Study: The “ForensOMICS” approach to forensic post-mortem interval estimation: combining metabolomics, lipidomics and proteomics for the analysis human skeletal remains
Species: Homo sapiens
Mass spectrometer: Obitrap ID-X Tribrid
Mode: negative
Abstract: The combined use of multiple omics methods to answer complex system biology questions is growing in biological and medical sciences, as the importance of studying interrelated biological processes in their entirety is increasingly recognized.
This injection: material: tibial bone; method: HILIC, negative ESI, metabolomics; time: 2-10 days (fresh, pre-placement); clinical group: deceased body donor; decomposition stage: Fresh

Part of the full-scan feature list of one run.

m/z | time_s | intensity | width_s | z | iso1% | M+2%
530.368 | 187 | 6.9e4 | 25 | 1 | 42 | -
873.606 | 187 | 6.7e4 | 21 | - | - | -
719.562 | 187 | 6.5e4 | 4 | - | - | -
860.561 | 187 | 5.2e4 | 8 | - | - | -
609.398 | 187 | 4.9e4 | 11 | - | - | -
622.367 | 187 | 4.6e4 | 6 | - | - | -
510.389 | 187 | 4.3e4 | 6 | - | - | -
626.388 | 187 | 4.1e4 | 5 | - | - | -
764.536 | 187 | 4.0e4 | 10 | - | - | -
866.641 | 187 | 3.8e4 | 6 | - | - | -
366.086 | 187 | 4.2e4 | 26 | - | - | -
977.595 | 188 | 4.0e4 | 5 | 1 | 97 | -
789.549 | 188 | 7.7e4 | 24 | 1 | 59 | -
452.372 | 188 | 6.8e4 | 6 | - | - | -
818.583 | 188 | 6.8e4 | 13 | - | - | -
465.338 | 189 | 1.3e5 | 9 | 1 | 23 | -
773.375 | 189 | 4.6e4 | 24 | - | - | -
655.420 | 189 | 4.5e4 | 5 | 1 | 50 | -
560.346 | 189 | 4.1e4 | 26 | - | - | -
369.299 | 189 | 1.9e5 | 6 | 1 | 31 | -
493.333 | 189 | 5.8e4 | 5 | 1 | 25 | -
829.580 | 189 | 5.3e4 | 25 | - | - | -
457.330 | 190 | 3.8e4 | 5 | - | - | -
385.294 | 191 | 9.7e4 | 6 | 1 | 31 | -
781.578 | 191 | 8.3e4 | 26 | - | - | -
997.713 | 191 | 5.6e4 | 12 | - | - | -
543.388 | 192 | 8.9e4 | 6 | 1 | 32 | -
466.327 | 192 | 7.2e4 | 6 | - | - | -
445.258 | 192 | 1.1e5 | 14 | - | - | -
559.344 | 192 | 9.8e4 | 22 | - | - | -
533.362 | 192 | 3.8e4 | 7 | 1 | 49 | -
537.320 | 193 | 1.2e5 | 8 | - | - | -
832.599 | 194 | 8.6e4 | 47 | - | - | -
651.296 | 195 | 4.3e4 | 7 | - | - | -
517.297 | 195 | 4.3e4 | 19 | - | - | -
772.374 | 195 | 8.5e4 | 23 | - | - | -
853.654 | 195 | 4.4e4 | 4 | 1 | 58 | -
858.613 | 195 | 4.4e4 | 26 | - | - | -
579.424 | 195 | 3.8e4 | 6 | - | - | -
521.325 | 196 | 2.1e5 | 9 | 1 | 38 | -
635.302 | 196 | 7.8e4 | 7 | 1 | 52 | -
706.432 | 196 | 4.1e4 | 4 | - | - | -
538.319 | 196 | 5.4e4 | 11 | 1 | 42 | -
857.610 | 197 | 8.7e4 | 17 | - | - | -
412.121 | 197 | 6.3e4 | 12 | - | - | -
726.384 | 197 | 5.6e4 | 23 | - | - | -
513.333 | 197 | 4.1e4 | 7 | - | - | -
730.327 | 197 | 6.4e4 | 23 | - | - | -
446.261 | 197 | 3.9e4 | 12 | - | - | -
825.479 | 199 | 5.5e4 | 3 | - | - | -
523.361 | 199 | 7.1e4 | 12 | - | - | -
801.478 | 200 | 2.2e5 | 4 | 1 | 51 | 19
808.599 | 200 | 9.8e4 | 35 | - | - | -
815.563 | 200 | 6.2e4 | 13 | 1 | 67 | -
564.388 | 200 | 5.8e4 | 2 | - | - | -
752.532 | 200 | 5.7e4 | 4 | - | - | -
442.892 | 200 | 4.3e4 | 27 | - | - | -
799.463 | 200 | 4.3e4 | 4 | - | - | -
841.473 | 200 | 3.7e4 | 2 | - | - | -
795.594 | 200 | 2.0e5 | 28 | - | - | -
720.486 | 200 | 1.2e5 | 6 | - | - | -
726.479 | 200 | 1.2e5 | 9 | - | - | -
731.438 | 200 | 9.3e4 | 11 | 1 | 51 | -
700.462 | 200 | 9.1e4 | 7 | - | - | -
683.420 | 200 | 8.2e4 | 16 | - | - | -
825.605 | 200 | 7.1e4 | 14 | 1 | 57 | -
633.340 | 200 | 6.9e4 | 38 | - | - | -
989.688 | 200 | 6.3e4 | 18 | - | - | -
742.472 | 200 | 5.9e4 | 11 | - | - | -
871.610 | 200 | 5.4e4 | 8 | 1 | 66 | -
625.259 | 200 | 5.2e4 | 11 | - | - | -
456.342 | 200 | 4.8e4 | 2 | - | - | -
680.438 | 200 | 4.1e4 | 7 | - | - | -
663.445 | 200 | 4.0e4 | 9 | - | - | -
439.352 | 201 | 1.4e5 | 8 | - | - | -
1011.686 | 201 | 5.4e4 | 10 | - | - | -
716.456 | 201 | 4.9e4 | 10 | - | - | -
887.590 | 201 | 4.8e4 | 2 | 1 | 67 | 94
674.446 | 201 | 3.8e4 | 8 | - | - | -
593.476 | 201 | 1.2e5 | 11 | 1 | 45 | -
707.506 | 201 | 1.0e5 | 15 | - | - | -
963.672 | 201 | 9.7e4 | 6 | 1 | 54 | -
600.373 | 201 | 7.7e4 | 8 | 1 | 37 | -
452.860 | 201 | 6.1e4 | 10 | - | - | -
995.697 | 201 | 5.7e4 | 5 | 1 | 68 | -
897.624 | 201 | 5.4e4 | 8 | - | - | -
1013.699 | 201 | 5.0e4 | 7 | - | - | -
475.155 | 201 | 4.8e4 | 6 | - | - | -
855.582 | 201 | 4.7e4 | 14 | 1 | 51 | -
730.570 | 201 | 4.7e4 | 5 | - | - | -
474.156 | 201 | 4.5e4 | 6 | - | - | -
1036.693 | 201 | 3.8e4 | 12 | - | - | -
592.294 | 202 | 2.0e5 | 6 | 1 | 29 | -
569.334 | 202 | 1.9e5 | 9 | - | - | -
729.622 | 202 | 1.6e5 | 6 | - | - | -
691.534 | 202 | 1.4e5 | 7 | - | - | -
439.281 | 202 | 1.3e5 | 7 | - | - | -
723.538 | 202 | 1.3e5 | 20 | 1 | 55 | -
765.548 | 202 | 1.3e5 | 14 | 1 | 45 | -
699.460 | 202 | 1.2e5 | 8 | - | - | -
